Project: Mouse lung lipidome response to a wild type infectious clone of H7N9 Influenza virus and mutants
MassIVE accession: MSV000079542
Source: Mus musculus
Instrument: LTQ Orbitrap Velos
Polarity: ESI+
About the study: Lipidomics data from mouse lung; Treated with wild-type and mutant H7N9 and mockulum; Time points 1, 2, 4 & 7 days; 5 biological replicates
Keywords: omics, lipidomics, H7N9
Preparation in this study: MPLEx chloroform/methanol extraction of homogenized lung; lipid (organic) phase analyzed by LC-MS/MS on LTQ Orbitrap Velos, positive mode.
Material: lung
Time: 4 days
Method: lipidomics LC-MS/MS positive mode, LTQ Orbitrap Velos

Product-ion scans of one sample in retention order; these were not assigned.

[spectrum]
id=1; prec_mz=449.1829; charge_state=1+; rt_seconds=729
mass	Relative
146.956	80
242.959	1000
313.282	215
404.233	37
417.160	294

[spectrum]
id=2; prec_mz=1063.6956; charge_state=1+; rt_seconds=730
mass	Relative
516.435	1000
524.439	210
569.398	578
570.287	214
642.778	299
879.039	222
902.652	510
916.865	286
943.130	248
971.673	315

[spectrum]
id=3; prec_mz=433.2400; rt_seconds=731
mass	Relative
98.984	1000
208.952	56
210.949	101
320.110	59
321.113	64
331.128	64
332.132	151
377.090	83
377.147	70
377.178	73

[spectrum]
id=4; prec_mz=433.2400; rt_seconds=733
mass	Relative
210.954	65
275.166	66
320.890	389
322.882	242
376.158	261
377.182	1000
387.290	111
388.175	545
415.308	103
425.019	58

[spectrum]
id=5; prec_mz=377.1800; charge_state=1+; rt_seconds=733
mass	Relative
263.045	78
264.049	321
265.051	409
320.111	385
321.113	1000
377.178	604

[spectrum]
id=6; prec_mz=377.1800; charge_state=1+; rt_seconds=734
mass	Relative
195.164	39
261.171	33
317.156	43
319.110	78
320.088	339
321.098	1000
322.019	61
341.275	36
359.189	167
360.249	63

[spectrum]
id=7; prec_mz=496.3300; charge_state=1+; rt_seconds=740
mass	Relative
104.106	390
105.110	140
124.999	60
184.072	1000
185.076	378
186.077	306
313.262	33
435.186	31
478.316	33

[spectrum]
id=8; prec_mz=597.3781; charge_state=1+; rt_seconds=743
mass	Relative
183.989	166
471.113	156
523.367	226
534.573	337
537.487	190
539.615	224
551.280	227
552.422	486
579.328	1000
580.379	283

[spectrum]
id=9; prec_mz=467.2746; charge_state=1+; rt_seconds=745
mass	Relative
242.995	127
371.155	171
389.126	697
409.373	135
417.183	151
421.278	207
422.237	204
435.224	416
449.239	1000
450.350	136

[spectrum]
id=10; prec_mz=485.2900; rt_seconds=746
mass	Relative
100.112	795
133.086	1000
239.835	774
258.262	752
304.718	666
326.286	707
356.057	643
373.946	707
397.170	779
456.825	724

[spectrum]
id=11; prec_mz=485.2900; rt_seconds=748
mass	Relative
359.203	1000
411.788	133
422.395	626
425.243	190
429.323	282
439.327	136
440.315	386
441.351	155
467.256	841
468.298	195

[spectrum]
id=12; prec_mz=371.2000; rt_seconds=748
mass	Relative
101.059	46
116.967	100
159.020	164
195.035	575
215.082	254
268.948	49
310.995	53
329.006	47
353.042	20
371.196	1000

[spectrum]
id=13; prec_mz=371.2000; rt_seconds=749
mass	Relative
129.058	161
147.032	172
158.937	395
194.987	217
214.995	1000
241.210	119
259.134	557
329.000	715
353.144	303
355.053	156

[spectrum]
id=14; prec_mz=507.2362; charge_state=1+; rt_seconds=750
mass	Relative
176.991	367
195.002	1000
196.005	92
269.038	82
313.272	356
314.275	335
415.219	111
416.223	100
434.233	49
490.259	64

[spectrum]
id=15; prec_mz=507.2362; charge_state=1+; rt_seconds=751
mass	Relative
176.999	116
195.000	820
313.281	157
353.291	188
354.276	81
415.272	682
416.268	238
463.237	84
489.320	1000
490.306	634

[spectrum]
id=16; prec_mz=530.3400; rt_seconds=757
mass	Relative
155.009	80
198.973	382
199.976	67
313.272	1000
437.201	98
438.205	630

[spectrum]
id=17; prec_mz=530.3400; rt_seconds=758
mass	Relative
313.334	72
438.230	93
449.316	370
467.256	1000
485.277	671
512.309	47

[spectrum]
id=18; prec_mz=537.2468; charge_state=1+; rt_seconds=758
mass	Relative
149.044	843
150.043	221
184.072	346
281.050	766
282.050	872
299.060	981
300.060	1000
344.974	219
345.974	278
416.034	678

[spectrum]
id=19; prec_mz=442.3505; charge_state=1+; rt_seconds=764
mass	Relative
145.011	476
221.173	379
239.167	1000
245.177	367
263.223	234
379.330	234
383.267	909
397.305	963
424.313	294
425.369	192

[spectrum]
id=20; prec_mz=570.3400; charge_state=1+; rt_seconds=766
mass	Relative
184.011	128
185.010	38
385.242	44
509.222	122
550.406	38
552.344	1000
553.506	156

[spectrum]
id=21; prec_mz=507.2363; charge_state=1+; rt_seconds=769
mass	Relative
146.981	53
176.991	471
195.002	1000
269.038	104
313.272	665
353.264	54
415.219	206
433.230	77
489.256	128

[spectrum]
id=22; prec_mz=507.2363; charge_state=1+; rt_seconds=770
mass	Relative
176.905	63
194.925	454
313.209	103
353.237	155
383.250	93
415.188	453
462.356	64
488.387	48
489.298	1000
490.365	80

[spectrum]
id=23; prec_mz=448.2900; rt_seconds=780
mass	Relative
242.978	79
290.150	30
313.198	100
329.020	95
391.147	31
392.120	122
403.174	1000
439.827	30

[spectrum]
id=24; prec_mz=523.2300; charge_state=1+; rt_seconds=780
mass	Relative
104.106	54
124.937	43
124.999	49
167.978	91
184.072	1000
185.076	383
185.988	41
186.077	355
449.194	47
461.199	49

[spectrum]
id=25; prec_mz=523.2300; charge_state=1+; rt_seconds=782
mass	Relative
164.051	83
184.014	463
185.133	234
186.054	148
401.420	86
461.302	79
465.161	213
481.296	1000
504.390	574
505.386	472

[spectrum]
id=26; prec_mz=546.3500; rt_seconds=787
mass	Relative
183.982	156
184.991	51
185.993	39
361.231	54
485.223	142
527.424	71
528.347	1000
529.345	533

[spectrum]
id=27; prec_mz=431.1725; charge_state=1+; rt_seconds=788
mass	Relative
215.098	146
241.154	139
242.986	72
271.187	322
279.158	177
318.944	325
320.923	276
335.174	1000
343.022	82
375.133	994

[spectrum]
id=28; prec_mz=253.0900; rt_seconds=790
mass	Relative
141.117	77
169.072	72
179.193	68
193.233	128
194.974	316
197.004	70
207.133	190
211.048	492
217.062	214
235.142	1000

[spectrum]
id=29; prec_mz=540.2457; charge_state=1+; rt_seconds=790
mass	Relative
181.025	38
283.108	43
313.118	141
369.181	353
439.126	551
495.188	1000

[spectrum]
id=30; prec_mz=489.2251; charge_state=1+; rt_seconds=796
mass	Relative
377.306	112
426.386	299
431.397	154
432.212	212
433.174	1000
443.291	120
444.449	172
471.478	828
472.430	364
480.748	228

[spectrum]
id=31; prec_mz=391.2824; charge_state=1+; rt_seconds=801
mass	Relative
113.136	356
148.965	997
166.935	236
261.032	329
279.108	1000
373.295	98

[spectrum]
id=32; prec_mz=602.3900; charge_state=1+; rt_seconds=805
mass	Relative
503.361	107
521.471	158
528.381	72
539.462	133
541.253	55
542.401	250
543.193	128
544.472	1000
584.468	349
585.558	361

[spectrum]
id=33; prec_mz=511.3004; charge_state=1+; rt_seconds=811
mass	Relative
339.305	412
448.347	245
451.145	218
453.201	216
465.518	398
466.390	1000
475.373	255
493.377	883
494.416	519
502.806	135

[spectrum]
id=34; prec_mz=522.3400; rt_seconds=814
mass	Relative
104.106	507
105.110	171
184.072	1000
185.076	374
186.077	267
461.201	43
504.333	125
522.343	391

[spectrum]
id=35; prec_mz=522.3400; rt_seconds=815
mass	Relative
183.997	282
185.001	102
186.006	51
502.453	46
503.374	490
504.357	1000
505.239	32

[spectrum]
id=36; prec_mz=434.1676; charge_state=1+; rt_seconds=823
mass	Relative
297.039	214
322.944	42
371.097	108
389.050	1000
416.329	49

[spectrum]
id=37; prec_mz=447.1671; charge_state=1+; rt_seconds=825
mass	Relative
215.127	104
223.061	123
241.115	61
259.004	146
271.194	178
279.095	223
335.151	1000
335.783	66
391.124	882
431.110	73

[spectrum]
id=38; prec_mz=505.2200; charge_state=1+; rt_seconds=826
mass	Relative
96.891	139
104.107	494
141.137	140
296.080	137
395.656	148
445.263	1000
446.229	574

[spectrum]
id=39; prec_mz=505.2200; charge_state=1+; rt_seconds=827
mass	Relative
362.352	96
363.374	93
364.267	153
445.290	153
446.349	86
460.292	58
486.379	261
487.376	1000
488.333	797
489.033	59

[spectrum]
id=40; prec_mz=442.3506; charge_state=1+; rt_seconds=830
mass	Relative
145.039	163
239.137	406
245.188	121
263.197	120
271.124	344
379.300	240
383.268	317
397.306	1000
424.334	284
425.297	153

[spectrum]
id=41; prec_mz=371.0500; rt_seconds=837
mass	Relative
129.039	172
147.098	114
195.008	189
241.194	206
259.156	580
295.066	137
311.025	98
328.981	1000
353.272	360
355.160	327

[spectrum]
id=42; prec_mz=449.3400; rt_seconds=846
mass	Relative
243.008	591
270.225	198
313.206	1000
337.132	496
390.290	186
392.139	176
393.082	556
404.238	366
417.183	255
431.342	429

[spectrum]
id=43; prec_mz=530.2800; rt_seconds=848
mass	Relative
359.221	111
389.285	1000
485.390	610

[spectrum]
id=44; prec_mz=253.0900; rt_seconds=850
mass	Relative
135.165	57
177.136	73
179.121	52
193.090	94
194.968	444
197.096	76
207.219	223
210.942	456
217.115	274
235.152	1000

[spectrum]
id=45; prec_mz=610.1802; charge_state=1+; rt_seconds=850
mass	Relative
149.044	160
184.072	302
221.083	295
239.093	134
281.050	155
285.008	261
299.060	189
355.068	1000
400.982	130
415.034	96

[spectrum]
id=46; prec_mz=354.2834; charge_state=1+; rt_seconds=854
mass	Relative
103.058	1000
175.094	729
309.225	64
336.392	136
337.270	294

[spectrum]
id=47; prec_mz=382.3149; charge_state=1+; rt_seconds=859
mass	Relative
103.010	1000
175.111	548
322.184	118
323.315	86
336.238	65
337.209	462
346.307	78
347.238	67
364.279	331
365.223	239

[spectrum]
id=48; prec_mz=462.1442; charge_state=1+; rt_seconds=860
mass	Relative
100.112	1000
109.100	188
120.965	220
210.054	195
322.698	156
330.903	189
341.012	245
341.302	194
359.026	482
445.240	170

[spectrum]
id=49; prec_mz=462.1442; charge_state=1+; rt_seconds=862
mass	Relative
399.185	67
417.261	53
443.288	32
444.420	205
445.162	1000

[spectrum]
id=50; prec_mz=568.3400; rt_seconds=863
mass	Relative
104.106	431
124.999	38
146.981	319
184.072	1000
363.287	149
385.270	35
481.227	63
509.261	111

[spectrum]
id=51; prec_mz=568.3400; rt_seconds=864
mass	Relative
184.108	221
427.335	66
462.994	32
481.253	65
505.365	75
509.287	1000
510.271	55
523.385	207
550.309	820
551.431	66

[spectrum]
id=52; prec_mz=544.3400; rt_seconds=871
mass	Relative
184.039	314
499.271	102
526.384	1000
527.398	43

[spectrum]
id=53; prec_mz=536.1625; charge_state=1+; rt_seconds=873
mass	Relative
149.044	605
167.054	116
195.002	118
221.083	111
223.062	117
281.050	795
299.060	1000
344.974	236
359.027	148
415.035	459

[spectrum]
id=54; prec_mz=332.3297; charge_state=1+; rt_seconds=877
mass	Relative
119.028	833
212.182	1000
212.792	72
214.222	269
269.227	42
287.170	140
290.228	40
314.228	43
315.183	73
332.332	821

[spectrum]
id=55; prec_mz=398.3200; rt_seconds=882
mass	Relative
85.063	143
227.178	82
237.231	80
299.217	150
335.242	118
339.281	1000
340.193	198
353.248	404
380.291	344
381.395	227

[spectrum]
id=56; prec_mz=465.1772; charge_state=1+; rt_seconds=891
mass	Relative
331.203	49
377.091	35
387.216	718
409.203	245
433.178	1000
447.169	82
448.264	82

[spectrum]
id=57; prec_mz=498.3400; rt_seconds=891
mass	Relative
104.106	52
184.072	1000
185.076	410
186.077	331
480.333	41
498.342	69

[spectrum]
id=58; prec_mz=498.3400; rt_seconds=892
mass	Relative
184.041	698
185.029	321
186.017	240
435.399	50
443.057	89
453.424	40
478.340	39
480.373	1000
481.418	45

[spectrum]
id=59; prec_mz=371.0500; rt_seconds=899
mass	Relative
128.937	140
147.014	139
194.979	223
241.126	166
259.122	555
295.015	138
311.018	96
328.964	1000
353.259	234
355.086	206

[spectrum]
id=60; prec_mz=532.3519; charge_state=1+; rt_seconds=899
mass	Relative
319.107	140
375.170	1000
431.232	238

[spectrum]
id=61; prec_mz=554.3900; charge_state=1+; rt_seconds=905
mass	Relative
327.188	59
413.390	188
473.356	62
491.459	278
496.384	831
497.336	50
509.458	1000
519.557	57
536.442	263
537.471	277

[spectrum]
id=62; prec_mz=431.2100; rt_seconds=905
mass	Relative
95.025	43
98.984	195
161.072	43
208.952	58
210.949	29
225.043	148
225.066	61
337.191	32
361.024	21
431.209	1000

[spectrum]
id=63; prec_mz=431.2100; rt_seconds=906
mass	Relative
161.061	141
225.019	925
237.137	156
311.305	125
318.943	488
320.948	1000
337.169	171
343.070	239
375.150	239
413.255	261

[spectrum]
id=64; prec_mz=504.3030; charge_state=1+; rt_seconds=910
mass	Relative
363.276	1000
459.288	31
486.302	199
487.314	404

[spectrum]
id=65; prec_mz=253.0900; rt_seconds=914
mass	Relative
151.010	63
165.143	64
193.096	171
194.962	374
197.092	144
207.189	135
211.002	457
217.171	243
225.218	69
235.120	1000

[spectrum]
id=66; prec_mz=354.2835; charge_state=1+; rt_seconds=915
mass	Relative
103.059	1000
175.066	732
308.191	40
309.209	74
336.353	137
337.265	369

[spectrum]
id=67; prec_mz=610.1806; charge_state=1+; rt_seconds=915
mass	Relative
149.044	153
184.072	189
221.083	281
239.093	140
281.050	145
285.008	306
299.060	189
355.068	1000
400.982	120
415.034	96

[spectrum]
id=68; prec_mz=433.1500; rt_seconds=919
mass	Relative
225.006	158
275.132	163
279.051	183
320.889	1000
322.858	628
335.174	447
370.208	138
377.123	895
388.226	223
415.204	257

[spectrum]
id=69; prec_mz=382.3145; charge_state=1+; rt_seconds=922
mass	Relative
103.073	1000
175.066	417
322.219	74
323.675	33
327.177	98
337.343	267
347.387	49
364.305	354
365.270	142

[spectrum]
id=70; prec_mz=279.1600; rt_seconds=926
mass	Relative
148.995	351
167.065	59
205.061	1000
219.138	66
233.150	74
237.148	55
243.238	83
251.208	43
261.192	335
262.278	54

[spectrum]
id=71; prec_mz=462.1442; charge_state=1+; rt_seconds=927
mass	Relative
100.112	286
123.080	57
341.015	61
341.304	89
342.306	68
359.026	119
378.091	70
406.123	85
433.148	88
434.154	1000

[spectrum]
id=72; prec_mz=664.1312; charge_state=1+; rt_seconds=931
mass	Relative
479.364	362
518.403	402
606.724	339
607.452	572
608.388	1000
619.401	290
621.457	751
646.497	706
647.439	769
655.059	289

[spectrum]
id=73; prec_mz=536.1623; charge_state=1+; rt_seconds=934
mass	Relative
149.044	681
167.054	151
195.001	99
221.083	137
281.050	732
299.060	1000
326.964	96
344.975	363
359.027	115
415.034	144

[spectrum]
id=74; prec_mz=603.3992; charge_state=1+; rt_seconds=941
mass	Relative
263.279	38
518.337	791
544.444	54
545.343	1000
585.543	69
586.459	39

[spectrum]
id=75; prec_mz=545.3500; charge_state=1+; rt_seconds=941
mass	Relative
104.107	427
105.110	69
109.905	41
138.087	39
146.981	290
184.072	1000
185.076	231
340.292	177
486.265	223
527.325	76

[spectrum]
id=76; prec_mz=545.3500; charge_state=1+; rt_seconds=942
mass	Relative
184.105	299
482.239	125
485.299	208
486.309	1000
487.320	134
499.453	57
500.400	182
509.238	81
527.351	912
528.384	493

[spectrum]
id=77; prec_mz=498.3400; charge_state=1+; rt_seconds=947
mass	Relative
104.106	545
105.110	211
184.072	1000
185.076	421
186.077	331
480.333	118
498.343	229

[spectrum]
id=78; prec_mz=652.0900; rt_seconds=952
mass	Relative
171.010	132
184.065	93
341.408	58
467.401	130
633.522	65
634.921	1000
635.665	42

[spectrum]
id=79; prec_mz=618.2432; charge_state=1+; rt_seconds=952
mass	Relative
104.106	189
184.072	41
185.097	1000
226.013	164
288.976	81
305.979	162
457.230	76
478.326	100
574.400	130
618.243	112

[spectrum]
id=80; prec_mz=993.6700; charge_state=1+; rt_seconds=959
mass	Relative
478.348	114
479.357	141
480.386	83
496.374	654
497.382	1000
498.344	672
511.416	79
599.487	173
600.464	314
601.436	361

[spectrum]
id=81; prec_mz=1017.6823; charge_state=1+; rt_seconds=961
mass	Relative
104.107	182
184.072	1000
478.326	45
496.337	224
522.352	56

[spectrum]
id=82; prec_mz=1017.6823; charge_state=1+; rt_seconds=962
mass	Relative
478.303	132
496.334	1000
504.348	110
510.381	90
522.358	962
536.334	53
625.482	384
679.477	63
958.735	30

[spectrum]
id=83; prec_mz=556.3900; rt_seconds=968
mass	Relative
371.326	42
415.370	425
475.403	128
493.513	170
497.405	204
498.393	1000
510.828	67
511.525	160
538.436	172
539.493	465

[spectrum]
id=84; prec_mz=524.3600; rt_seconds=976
mass	Relative
184.065	1000
185.047	264
186.042	132
339.329	45
478.312	64
479.323	80
496.433	45
504.492	30
505.409	263
506.383	753

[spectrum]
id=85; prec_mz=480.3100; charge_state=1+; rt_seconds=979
mass	Relative
124.999	185
163.014	262
164.018	86
165.019	69
181.025	86
182.028	46
184.072	77
419.254	50
420.257	486
421.260	1000

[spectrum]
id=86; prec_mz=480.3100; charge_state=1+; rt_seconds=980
mass	Relative
339.251	1000
420.242	170
421.250	96
462.284	128

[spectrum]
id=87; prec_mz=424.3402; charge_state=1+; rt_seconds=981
mass	Relative
221.146	35
230.185	46
245.201	77
263.207	152
365.292	1000
366.290	43
379.267	99
406.281	155
407.319	317

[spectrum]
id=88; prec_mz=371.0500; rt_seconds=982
mass	Relative
147.043	135
195.007	250
241.117	111
259.176	407
295.060	134
311.124	233
329.033	1000
330.202	872
353.160	312
355.093	215

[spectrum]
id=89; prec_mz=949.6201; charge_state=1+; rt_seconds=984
mass	Relative
291.754	411
437.358	439
526.403	300
636.477	309
680.374	300
810.955	299
846.669	374
862.613	384
906.700	405
931.559	1000

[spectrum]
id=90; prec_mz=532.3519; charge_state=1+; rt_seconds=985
mass	Relative
391.321	163
431.248	236
487.317	1000
514.393	39

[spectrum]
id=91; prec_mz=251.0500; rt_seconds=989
mass	Relative
135.099	141
138.937	92
149.113	139
175.081	337
193.090	93
209.264	119
215.194	244
223.155	89
233.134	1000
234.092	152

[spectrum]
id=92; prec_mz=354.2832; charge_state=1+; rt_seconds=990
mass	Relative
103.006	1000
175.016	741
309.222	58
336.293	145
337.214	370

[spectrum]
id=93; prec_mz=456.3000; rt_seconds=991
mass	Relative
100.112	115
104.107	45
184.072	125
307.298	35
313.272	327
314.275	214
315.278	1000
326.784	33
383.091	47
387.436	36

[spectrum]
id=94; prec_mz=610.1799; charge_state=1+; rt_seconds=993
mass	Relative
149.044	169
184.072	337
221.083	292
239.093	149
281.049	158
285.008	366
299.060	212
355.068	1000
400.982	139
415.034	98

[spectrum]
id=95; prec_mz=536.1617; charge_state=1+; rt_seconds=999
mass	Relative
149.044	607
167.054	144
221.083	132
223.062	96
281.050	830
299.060	1000
341.017	113
344.974	277
359.027	155
415.034	429

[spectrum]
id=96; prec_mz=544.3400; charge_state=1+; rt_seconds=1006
mass	Relative
104.106	535
146.981	171
184.072	168
339.288	103
485.261	1000
544.334	85

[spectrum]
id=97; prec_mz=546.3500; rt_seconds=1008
mass	Relative
184.001	181
339.315	41
361.354	79
405.374	38
483.353	49
487.305	95
501.285	87
528.386	1000
529.384	272

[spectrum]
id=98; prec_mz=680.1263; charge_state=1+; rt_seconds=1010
mass	Relative
184.050	86
495.413	158
518.403	1000
544.420	147
604.308	229
617.619	109
635.473	104
661.525	94
662.511	440
663.526	131

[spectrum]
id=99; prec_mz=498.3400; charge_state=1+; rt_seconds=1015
mass	Relative
104.107	469
105.110	155
167.979	149
184.072	1000
185.076	397
186.077	294
437.201	603
480.333	109
498.343	217

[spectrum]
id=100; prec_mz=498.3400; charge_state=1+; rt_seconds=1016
mass	Relative
104.075	52
184.014	152
184.976	82
186.005	46
435.252	41
437.180	205
453.377	43
479.440	58
480.341	1000
481.244	51

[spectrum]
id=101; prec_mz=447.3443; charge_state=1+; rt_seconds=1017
mass	Relative
141.052	798
289.118	906
307.194	446
384.337	139
388.218	123
391.059	101
402.261	167
429.322	422
430.968	1000
447.343	200

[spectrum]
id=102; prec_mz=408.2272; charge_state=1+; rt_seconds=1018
mass	Relative
250.990	148
278.229	36
345.084	78
363.263	1000
364.013	45
390.292	198

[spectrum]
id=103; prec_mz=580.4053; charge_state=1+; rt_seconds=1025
mass	Relative
184.022	1000
439.358	246
482.484	44
483.395	35
517.421	58
522.400	531
524.278	123
535.421	315
562.355	302
563.323	71

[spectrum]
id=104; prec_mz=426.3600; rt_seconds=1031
mass	Relative
247.247	121
255.287	128
265.229	250
269.185	170
283.250	264
297.187	135
311.290	143
367.315	1000
381.366	876
408.421	194

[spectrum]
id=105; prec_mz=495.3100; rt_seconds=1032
mass	Relative
184.077	225
267.129	337
435.361	38
437.240	46
439.239	49
449.417	44
450.381	66
459.327	53
477.414	394
478.355	1000

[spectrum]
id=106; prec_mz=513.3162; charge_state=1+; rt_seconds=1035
mass	Relative
195.073	388
327.330	498
373.211	261
450.467	436
453.331	305
455.359	285
468.434	599
477.281	263
495.416	1000
496.510	423

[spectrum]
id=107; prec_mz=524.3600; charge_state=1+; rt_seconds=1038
mass	Relative
104.107	377
105.110	115
167.979	165
184.072	1000
185.076	347
186.077	219
463.217	474
506.348	80
524.359	169

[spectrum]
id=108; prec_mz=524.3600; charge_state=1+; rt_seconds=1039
mass	Relative
184.000	340
184.990	112
186.001	47
463.206	159
504.362	38
505.391	851
506.353	1000

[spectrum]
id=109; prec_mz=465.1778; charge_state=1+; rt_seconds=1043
mass	Relative
113.140	36
212.995	224
258.981	1000
409.146	331
419.504	37
420.424	84
447.482	135
448.323	82

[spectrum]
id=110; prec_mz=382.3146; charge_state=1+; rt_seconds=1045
mass	Relative
102.997	1000
175.033	529
184.044	49
319.200	60
322.124	94
323.184	89
337.180	417
347.233	59
364.258	768
365.441	108

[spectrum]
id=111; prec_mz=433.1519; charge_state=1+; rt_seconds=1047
mass	Relative
215.090	76
222.970	67
244.936	80
271.151	128
279.032	274
320.935	334
322.871	61
335.102	1000
377.018	931
377.720	72

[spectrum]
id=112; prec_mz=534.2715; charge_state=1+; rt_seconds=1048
mass	Relative
433.148	1000
433.874	49
478.197	293
489.088	152

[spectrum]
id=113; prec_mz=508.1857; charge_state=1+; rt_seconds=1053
mass	Relative
149.045	57
155.009	66
184.073	95
223.062	289
281.051	126
297.079	55
299.060	250
339.287	76
355.067	177
367.282	1000

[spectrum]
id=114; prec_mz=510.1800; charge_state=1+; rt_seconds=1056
mass	Relative
166.991	49
184.027	272
223.024	56
225.066	53
299.050	91
371.099	51
373.089	289
447.137	566
464.980	1000
492.362	439

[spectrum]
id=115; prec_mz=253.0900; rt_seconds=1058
mass	Relative
59.057	221
169.138	78
177.061	66
193.187	165
195.066	301
196.996	67
207.215	114
210.958	544
217.167	197
235.152	1000

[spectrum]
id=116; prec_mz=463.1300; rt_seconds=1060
mass	Relative
196.953	47
297.214	66
403.209	61
407.229	73
418.424	57
419.279	82
420.380	189
444.371	197
445.336	428
446.138	1000

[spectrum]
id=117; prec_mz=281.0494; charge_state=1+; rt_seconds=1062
mass	Relative
167.125	49
184.179	50
207.037	49
221.246	62
223.017	57
235.262	109
245.247	287
246.279	60
263.171	1000
264.211	241

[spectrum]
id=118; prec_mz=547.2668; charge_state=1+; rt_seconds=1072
mass	Relative
362.259	119
473.323	97
487.273	172
488.282	122
489.327	121
491.141	242
502.250	109
511.098	93
529.168	1000
530.408	451
